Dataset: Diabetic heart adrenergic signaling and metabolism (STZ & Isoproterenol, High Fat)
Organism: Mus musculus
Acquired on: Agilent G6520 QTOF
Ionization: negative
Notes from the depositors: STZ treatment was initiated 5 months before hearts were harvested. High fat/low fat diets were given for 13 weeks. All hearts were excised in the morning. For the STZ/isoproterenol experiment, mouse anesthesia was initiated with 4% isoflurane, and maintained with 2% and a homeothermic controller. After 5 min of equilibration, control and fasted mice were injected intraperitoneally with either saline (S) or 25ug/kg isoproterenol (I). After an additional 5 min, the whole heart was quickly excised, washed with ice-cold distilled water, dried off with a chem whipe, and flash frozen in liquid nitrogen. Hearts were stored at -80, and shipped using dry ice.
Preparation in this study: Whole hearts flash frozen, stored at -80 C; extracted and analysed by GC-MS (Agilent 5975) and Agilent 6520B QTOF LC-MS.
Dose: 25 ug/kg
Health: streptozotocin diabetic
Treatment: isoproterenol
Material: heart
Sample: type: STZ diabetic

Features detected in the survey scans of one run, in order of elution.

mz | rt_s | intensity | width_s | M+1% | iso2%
602.421 | 207 | 2.6e3 | 16 | 43 | -
323.153 | 207 | 1.6e3 | 12 | - | -
284.251 | 207 | 1.3e3 | 10 | - | -
590.420 | 207 | 1.1e3 | 17 | 33 | -
259.066 | 207 | 1.1e3 | 15 | - | -
604.541 | 207 | 9.0e2 | 39 | - | -
208.059 | 207 | 8.7e2 | 40 | - | -
157.113 | 207 | 8.4e2 | 58 | - | -
385.278 | 207 | 8.4e2 | 10 | - | -
243.055 | 208 | 1.8e3 | 12 | - | -
224.084 | 208 | 1.3e3 | 10 | - | -
893.534 | 208 | 1.1e3 | 38 | - | -
646.584 | 208 | 1.0e3 | 24 | 58 | -
554.309 | 208 | 9.9e2 | 8 | - | -
359.105 | 208 | 9.0e2 | 10 | - | -
271.086 | 209 | 1.6e3 | 12 | - | -
946.501 | 209 | 1.0e3 | 21 | - | -
242.065 | 210 | 3.4e3 | 40 | - | -
211.068 | 210 | 2.4e3 | 65 | - | -
283.126 | 210 | 1.4e3 | 7 | - | -
269.233 | 210 | 1.1e3 | 21 | - | -
828.513 | 211 | 2.5e3 | 46 | 63 | -
285.085 | 211 | 2.0e3 | 42 | 24 | -
902.546 | 211 | 1.6e3 | 35 | - | -
620.573 | 211 | 1.3e3 | 26 | 60 | -
120.031 | 211 | 1.0e3 | 33 | - | -
315.125 | 211 | 9.6e2 | 7 | - | -
474.340 | 211 | 9.3e2 | 14 | - | -
858.507 | 211 | 9.0e2 | 20 | - | -
762.479 | 211 | 8.6e2 | 16 | - | -
874.527 | 212 | 5.0e3 | 41 | - | -
406.140 | 212 | 2.1e3 | 69 | 43 | -
351.237 | 212 | 1.9e3 | 14 | - | -
820.506 | 212 | 1.6e3 | 7 | - | -
227.189 | 212 | 1.0e3 | 21 | - | -
926.461 | 212 | 9.1e2 | 29 | - | -
383.279 | 213 | 3.1e3 | 13 | - | -
986.562 | 213 | 2.8e3 | 27 | 64 | 27
384.207 | 213 | 1.1e3 | 11 | - | -
844.495 | 213 | 9.3e2 | 29 | - | -
